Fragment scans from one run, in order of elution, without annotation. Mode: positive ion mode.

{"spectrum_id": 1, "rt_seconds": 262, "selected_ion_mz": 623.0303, "MZ": [331.9544,351.9597,393.9711,413.9770,415.9721,455.9901,475.9937,477.9900,540.0063,558.0180,623.0322], "int": [23,19,40,28,24,17,31,53,100,30,99]}

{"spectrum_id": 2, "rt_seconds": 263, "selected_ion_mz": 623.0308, "MZ": [331.9516,393.9703,413.9772,415.9729,455.9877,475.9935,477.9893,540.0060,558.0159,623.0329], "int": [26,45,16,17,28,29,50,87,37,100]}

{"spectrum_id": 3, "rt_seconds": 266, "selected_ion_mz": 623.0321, "MZ": [129.1023,331.9539,393.9703,413.9776,415.9728,455.9866,475.9933,477.9886,540.0058,558.0165,623.0311], "int": [23,21,27,18,16,27,36,51,78,33,100]}

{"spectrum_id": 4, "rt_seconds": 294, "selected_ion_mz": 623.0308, "MZ": [331.9527,393.9703,413.9766,415.9720,455.9877,475.9928,477.9888,540.0057,558.0180,623.0313], "int": [18,23,24,16,16,21,33,75,24,100]}

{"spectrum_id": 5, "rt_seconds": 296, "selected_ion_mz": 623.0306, "MZ": [393.9697,413.9757,455.9850,475.9936,477.9896,540.0048,558.0190,623.0325], "int": [34,22,21,30,39,78,26,100]}

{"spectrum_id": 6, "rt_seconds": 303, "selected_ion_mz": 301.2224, "MZ": [116.0706,165.0878,195.0985,271.1509,301.2227], "int": [5,100,88,13,24]}

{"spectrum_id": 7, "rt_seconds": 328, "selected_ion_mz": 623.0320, "MZ": [331.9537,393.9710,413.9770,415.9704,455.9873,475.9940,477.9898,540.0059,558.0169,623.0319], "int": [21,29,28,20,26,25,44,78,29,100]}

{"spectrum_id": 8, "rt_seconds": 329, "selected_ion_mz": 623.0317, "MZ": [393.9691,413.9777,455.9871,475.9927,477.9890,540.0059,558.0176,623.0315], "int": [33,22,21,27,42,86,32,100]}

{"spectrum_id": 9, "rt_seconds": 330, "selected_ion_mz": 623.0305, "MZ": [393.9703,413.9771,455.9874,475.9936,477.9889,540.0068,558.0175,623.0324], "int": [27,17,17,23,31,72,24,100]}

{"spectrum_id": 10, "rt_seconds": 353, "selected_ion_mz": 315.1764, "MZ": [163.0720,164.0739,177.0875,207.0982,209.1133,239.1241,240.1275], "int": [100,8,19,6,6,32,5]}

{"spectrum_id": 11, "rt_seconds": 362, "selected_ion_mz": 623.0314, "MZ": [393.9697,413.9757,455.9866,475.9939,477.9879,540.0059,558.0177,623.0322], "int": [28,20,22,25,31,81,28,100]}

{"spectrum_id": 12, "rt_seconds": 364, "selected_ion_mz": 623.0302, "MZ": [331.9542,393.9709,413.9752,415.9731,455.9864,475.9964,477.9901,540.0054,558.0176,623.0327], "int": [19,24,20,19,22,25,35,88,24,100]}

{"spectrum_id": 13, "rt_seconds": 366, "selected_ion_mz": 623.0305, "MZ": [331.9537,351.9604,393.9708,413.9766,415.9741,455.9859,475.9951,477.9893,540.0065,558.0181,623.0315], "int": [20,20,34,19,18,26,31,35,73,28,100]}

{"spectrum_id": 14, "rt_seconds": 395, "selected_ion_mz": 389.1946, "MZ": [177.0874,178.0901,207.0981,283.1506,284.1535,359.2036], "int": [100,7,41,72,8,13]}

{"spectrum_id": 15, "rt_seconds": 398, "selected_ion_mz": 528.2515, "MZ": [127.0320,170.0912,198.1233,202.0634,203.0669,338.0798,528.2524], "int": [7,7,6,50,5,11,100]}

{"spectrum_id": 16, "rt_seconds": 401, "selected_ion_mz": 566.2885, "MZ": [502.2363,503.2388,517.2369,518.2402,534.2630,535.2669,536.2658], "int": [36,12,16,5,100,29,10]}

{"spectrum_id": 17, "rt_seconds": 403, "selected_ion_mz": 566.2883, "MZ": [502.2373,503.2416,517.2365,518.2407,534.2642,535.2662,536.2672], "int": [36,11,14,4,100,30,6]}

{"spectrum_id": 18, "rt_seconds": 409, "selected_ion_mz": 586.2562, "MZ": [127.0321,129.0470,137.1319,465.1836,483.1944,484.1989,542.2687,543.2721,544.2734,583.3053,584.3074,586.2592], "int": [11,6,5,12,49,9,62,20,5,9,5,100]}

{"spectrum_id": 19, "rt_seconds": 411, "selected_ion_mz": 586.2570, "MZ": [127.0317,409.1945,465.1831,483.1953,484.1987,542.2684,543.2704,544.2706,586.2582], "int": [10,5,14,39,12,56,17,5,100]}

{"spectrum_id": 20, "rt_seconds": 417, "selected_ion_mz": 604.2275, "MZ": [230.0456,231.0429,233.0419,235.0419,327.1955,421.2487,499.1667,501.1656,502.1689,557.2420,558.2401,559.2433,560.2388,561.2425,562.2407,601.2327,602.2297,604.2286], "int": [11,29,62,10,19,9,21,47,13,14,38,14,85,25,15,12,49,100]}

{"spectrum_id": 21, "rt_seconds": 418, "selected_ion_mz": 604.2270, "MZ": [231.0428,233.0420,235.0420,327.1951,438.2386,499.1670,501.1651,502.1682,557.2444,558.2401,559.2438,560.2386,561.2432,562.2406,601.2322,602.2299,602.2983,604.2286], "int": [33,71,13,20,15,24,53,16,13,48,13,90,28,18,13,48,13,100]}

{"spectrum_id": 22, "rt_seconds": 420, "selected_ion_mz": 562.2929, "MZ": [126.0240,127.0316,137.1321,140.0369,167.0484,185.0977,186.1006,187.0938,253.0480,295.0586,459.2313,516.2873,518.3053,519.3087,559.2694,560.2747,562.2952], "int": [5,17,4,10,5,100,9,4,5,5,10,3,34,13,33,22,71]}

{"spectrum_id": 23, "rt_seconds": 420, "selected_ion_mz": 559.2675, "MZ": [126.0244,127.0319,137.1325,140.0368,167.0483,185.0975,253.0493,279.0634,295.0595,323.0907,453.2202,459.2317,512.2953,516.2872,518.3044,556.2849,557.2898,559.2687], "int": [5,18,4,16,7,100,10,5,10,4,4,10,7,4,37,6,4,82]}

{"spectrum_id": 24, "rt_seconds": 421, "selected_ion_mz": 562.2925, "MZ": [126.0241,127.0316,140.0368,185.0973,186.1008,187.0936,253.0489,295.0592,459.2312,518.3047,519.3081,559.2679,560.2747,562.2941], "int": [4,21,7,100,9,4,3,4,11,34,11,21,21,71]}

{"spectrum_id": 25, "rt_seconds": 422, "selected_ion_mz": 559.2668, "MZ": [126.0243,127.0319,140.0366,167.0474,185.0974,253.0485,295.0593,403.2116,453.2191,454.2229,459.2306,512.2938,513.2972,516.2911,518.3043,556.2839,557.2869,559.2683], "int": [4,17,10,5,100,6,7,4,7,4,12,8,4,5,35,10,5,55]}

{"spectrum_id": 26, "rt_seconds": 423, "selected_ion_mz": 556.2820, "MZ": [127.0315,137.1318,185.0972,209.0256,263.0477,301.0634,303.0789,317.0945,327.1950,329.0951,453.2198,454.2228,455.2212,512.2933,513.2964,514.2953,556.2833], "int": [3,2,20,8,9,7,7,4,4,2,60,17,4,79,25,6,100]}

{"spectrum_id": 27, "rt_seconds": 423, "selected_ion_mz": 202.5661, "MZ": [91.0534,95.0600,119.0485,125.0165,126.0242,127.0317,147.0434,148.0510,149.0579,163.0382,170.0735,175.0374,176.0461,177.0534,178.0603,179.0156,185.0974,186.1041], "int": [7,5,12,5,17,20,19,35,9,11,8,6,100,47,10,15,43,18]}

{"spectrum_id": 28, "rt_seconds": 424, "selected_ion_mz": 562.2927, "MZ": [126.0238,127.0317,140.0371,185.0974,186.1007,187.0933,295.0587,403.2102,456.2228,459.2314,460.2365,515.2964,516.2944,518.3043,519.3082,559.2719,560.2753,562.2937], "int": [4,17,6,100,9,6,4,4,6,10,3,11,4,32,11,28,20,70]}

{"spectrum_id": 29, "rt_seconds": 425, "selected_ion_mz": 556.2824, "MZ": [127.0318,137.1319,185.0973,209.0261,263.0479,301.0635,303.0790,317.0951,327.1948,329.0949,453.2202,454.2236,455.2221,512.2938,513.2969,514.2957,556.2835], "int": [3,3,22,9,10,8,8,4,5,3,63,19,5,84,27,6,100]}

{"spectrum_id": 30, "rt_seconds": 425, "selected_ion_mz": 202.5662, "MZ": [91.0538,95.0595,119.0485,126.0239,127.0315,147.0433,148.0511,149.0575,159.0437,163.0384,170.0745,175.0386,176.0461,177.0530,178.0605,179.0156,185.0974,186.1044], "int": [11,5,12,18,21,19,41,10,5,11,7,5,100,55,10,19,48,19]}

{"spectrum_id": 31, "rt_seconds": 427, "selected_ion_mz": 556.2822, "MZ": [127.0317,185.0974,209.0260,263.0480,301.0639,303.0791,317.0951,327.1951,329.0955,453.2202,454.2236,455.2216,512.2939,513.2971,514.2958,556.2840], "int": [3,18,8,9,7,7,4,4,2,56,16,4,78,24,6,100]}

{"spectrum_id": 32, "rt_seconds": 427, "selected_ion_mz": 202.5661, "MZ": [91.0539,107.0491,119.0488,125.0165,126.0242,127.0314,147.0436,148.0511,149.0586,159.0429,163.0387,170.0742,176.0462,177.0533,178.0602,179.0155,185.0974,186.1042], "int": [9,5,13,6,19,21,21,43,11,6,10,8,100,53,12,15,46,20]}

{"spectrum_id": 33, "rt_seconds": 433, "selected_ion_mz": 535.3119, "MZ": [70.0648,112.0870,114.1021,430.3063,473.3125,474.3155,475.3179,535.3102], "int": [4,5,14,6,100,29,4,5]}

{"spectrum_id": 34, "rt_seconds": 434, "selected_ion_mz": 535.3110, "MZ": [70.0651,112.0865,114.1021,430.3069,473.3124,474.3157,475.3174,535.3116], "int": [3,5,13,6,100,29,4,4]}

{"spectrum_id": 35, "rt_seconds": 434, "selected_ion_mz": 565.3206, "MZ": [110.0708,128.0815,130.0969,185.0981,421.2588,471.2965,489.3071,490.3106,491.3125,521.3355,562.2987,563.3002,565.3214], "int": [23,4,11,6,3,5,100,28,4,4,3,3,5]}

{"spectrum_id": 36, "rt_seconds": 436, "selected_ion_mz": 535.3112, "MZ": [112.0864,114.1021,430.3056,473.3124,474.3156,475.3188,535.3102], "int": [5,13,5,100,27,5,3]}

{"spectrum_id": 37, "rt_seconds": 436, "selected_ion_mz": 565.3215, "MZ": [110.0711,128.0811,130.0970,157.1080,185.0974,471.2964,489.3072,490.3101,491.3123,521.3333,562.2974,565.3232], "int": [24,4,10,14,5,7,100,29,5,3,4,6]}

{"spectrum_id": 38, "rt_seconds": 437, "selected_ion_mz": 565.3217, "MZ": [110.0711,130.0956,140.0365,157.1080,158.1105,185.0974,489.3063,490.3099,535.3135,562.2980,563.3019], "int": [14,5,7,100,7,8,82,23,11,7,6]}

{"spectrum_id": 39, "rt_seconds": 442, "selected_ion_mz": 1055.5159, "MZ": [496.2361,528.2628,529.2657,530.2644,1055.5193], "int": [5,100,31,8,19]}

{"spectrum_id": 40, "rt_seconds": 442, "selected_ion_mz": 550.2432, "MZ": [114.1020,162.0188,163.1475,248.0892,278.0994,279.1028,306.0638,326.0302,328.0457,358.0562,438.2615,473.3118,474.3159,528.2625,547.2360,547.7376,548.2372,550.2443], "int": [6,4,3,9,29,4,4,4,15,15,4,47,13,3,8,7,4,100]}

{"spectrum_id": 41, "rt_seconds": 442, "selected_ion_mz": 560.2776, "MZ": [127.0321,137.1317,185.0975,289.0638,306.0645,321.0902,413.2248,425.1881,457.2151,458.2192,513.2984,516.2889,517.2913,518.2933,528.2616,529.2651,557.2874,560.2787], "int": [8,5,3,2,4,4,3,7,21,6,2,46,14,4,6,3,2,100]}

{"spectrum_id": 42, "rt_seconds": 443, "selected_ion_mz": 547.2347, "MZ": [112.0863,114.1021,248.0889,278.0996,306.0644,326.0298,328.0457,336.0742,356.0768,358.0567,430.3068,438.2632,473.3120,474.3146,505.3376,518.2180,528.2627,547.2365], "int": [4,9,6,19,6,3,21,3,3,27,7,4,100,23,4,9,6,24]}

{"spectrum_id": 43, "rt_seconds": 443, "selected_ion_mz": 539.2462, "MZ": [137.1319,304.0468,306.0641,336.0747,372.1100,496.2357,528.2626,529.2668,537.2844,539.2476], "int": [6,6,27,17,10,10,22,6,5,100]}

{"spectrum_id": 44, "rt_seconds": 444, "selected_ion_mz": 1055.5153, "MZ": [496.2363,528.2625,529.2656,530.2640,1055.5198], "int": [5,100,29,7,16]}

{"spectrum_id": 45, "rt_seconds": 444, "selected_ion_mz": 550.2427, "MZ": [112.0866,114.1021,162.0186,248.0887,278.0992,306.0635,326.0299,328.0458,358.0563,430.3065,438.2618,473.3118,474.3152,475.3181,505.3385,547.2360,547.7378,550.2441], "int": [5,13,4,10,31,4,5,15,16,6,4,99,29,4,5,9,6,100]}

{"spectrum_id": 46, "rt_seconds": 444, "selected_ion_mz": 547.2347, "MZ": [112.0864,114.1020,248.0891,278.0996,306.0641,328.0460,358.0565,430.3062,445.3170,473.3119,474.3146,505.3383,518.2190,528.2631,547.2360], "int": [4,8,4,10,3,12,15,8,3,100,24,4,5,3,11]}

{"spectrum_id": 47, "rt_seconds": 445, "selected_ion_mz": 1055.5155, "MZ": [496.2361,528.2624,529.2655,530.2636,1055.5190], "int": [6,100,33,8,14]}

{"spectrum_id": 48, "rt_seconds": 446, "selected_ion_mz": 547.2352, "MZ": [112.0862,114.1022,248.0894,278.0991,306.0634,326.0305,328.0456,336.0742,356.0783,358.0560,430.3060,438.2626,473.3116,474.3149,505.3384,518.2181,528.2615,547.2361], "int": [4,9,6,17,5,4,19,3,3,26,7,5,100,23,4,9,7,20]}

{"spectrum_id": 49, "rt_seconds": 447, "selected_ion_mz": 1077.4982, "MZ": [473.3124,474.3148,528.2629,529.2660,550.2441,551.2477,552.2466,1077.5023], "int": [19,6,29,10,100,27,7,22]}

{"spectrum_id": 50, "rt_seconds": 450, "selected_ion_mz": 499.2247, "MZ": [95.0852,123.1162,127.0319,137.1317,172.0294,173.0372,174.0402,177.0543,189.0544,297.0533,309.0537,313.1794,341.2108,342.2139,347.0690,349.0848,363.1006,499.2256], "int": [6,4,6,6,10,69,6,3,4,4,26,4,17,4,5,7,4,100]}

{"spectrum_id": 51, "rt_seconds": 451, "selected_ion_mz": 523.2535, "MZ": [95.0848,137.1317,163.1479,182.0807,208.0956,224.0914,276.0533,304.0482,306.0639,336.0748,337.1797,372.1109,387.2167,388.2193,496.2367,523.2531], "int": [8,14,19,33,16,7,49,40,100,47,7,16,41,10,11,11]}

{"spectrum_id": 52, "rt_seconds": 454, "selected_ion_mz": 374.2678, "MZ": [95.0846,105.0694,107.0848,109.1005,119.0849,137.1320,140.0371,163.1482,175.0751,177.1635,207.0659,325.1794,357.2058,374.2685], "int": [8,5,6,5,6,7,9,5,5,7,7,7,8,100]}

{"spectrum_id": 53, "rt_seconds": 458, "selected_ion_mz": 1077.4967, "MZ": [473.3134,474.3179,528.2634,529.2655,550.2451,551.2484,552.2472,1077.5013], "int": [13,4,27,10,100,29,7,21]}

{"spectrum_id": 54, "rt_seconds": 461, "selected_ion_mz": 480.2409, "MZ": [95.0852,107.0848,109.1007,137.1318,140.0368,177.1633,189.0543,203.0696,217.0853,239.0667,259.1323,341.2108,342.2146,447.2508,453.2865,480.2462], "int": [6,3,4,7,3,4,17,9,3,3,7,100,23,4,4,3]}

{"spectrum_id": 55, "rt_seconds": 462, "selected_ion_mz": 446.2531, "MZ": [95.0847,121.1004,137.1320,177.1633,189.0540,203.0699,217.0845,259.1319,341.2104,342.2144,444.2750,446.2530], "int": [6,3,6,4,19,8,4,6,100,25,4,6]}

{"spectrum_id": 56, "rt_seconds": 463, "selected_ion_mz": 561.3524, "MZ": [112.0753,129.1016,137.1322,172.0962,177.1625,189.0542,189.1228,190.1259,259.1321,341.2110,342.2141,529.3275,530.3300], "int": [12,4,3,4,3,7,100,10,5,45,8,30,9]}

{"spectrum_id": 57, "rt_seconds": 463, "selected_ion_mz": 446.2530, "MZ": [95.0853,137.1320,177.1629,189.0538,203.0701,217.0855,259.1326,341.2105,342.2145,343.2174,444.2761,446.2538], "int": [5,6,5,16,6,5,7,100,28,4,3,8]}

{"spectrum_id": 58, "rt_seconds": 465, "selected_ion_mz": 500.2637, "MZ": [95.0852,137.1320,140.0368,142.0334,189.0539,201.0542,202.0573,203.0679,276.0176,276.0533,326.1834,341.2104,342.2141,357.2611,466.2256,467.2289,497.2392,498.2379], "int": [5,4,16,4,8,13,8,3,4,4,4,29,7,9,15,5,100,48]}

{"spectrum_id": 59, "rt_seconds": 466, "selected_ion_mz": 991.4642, "MZ": [466.2255,467.2290,496.2362,497.2394,498.2378,991.4661], "int": [18,4,100,27,7,8]}

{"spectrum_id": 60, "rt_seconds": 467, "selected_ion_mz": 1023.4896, "MZ": [341.2107,496.2364,497.2392,528.2625,529.2657,530.2635], "int": [4,22,6,100,31,8]}

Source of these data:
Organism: Ircinia (sponge)
Study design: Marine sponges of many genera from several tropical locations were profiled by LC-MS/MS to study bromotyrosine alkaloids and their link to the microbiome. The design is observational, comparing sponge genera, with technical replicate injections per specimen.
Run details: material: frozen sponge tissue; method: C18 reversed phase, positive ESI, Bruker ImpactII Qq-TOF; extract: dichloromethane-methanol (1:1); setting: Solomon Islands
Dataset: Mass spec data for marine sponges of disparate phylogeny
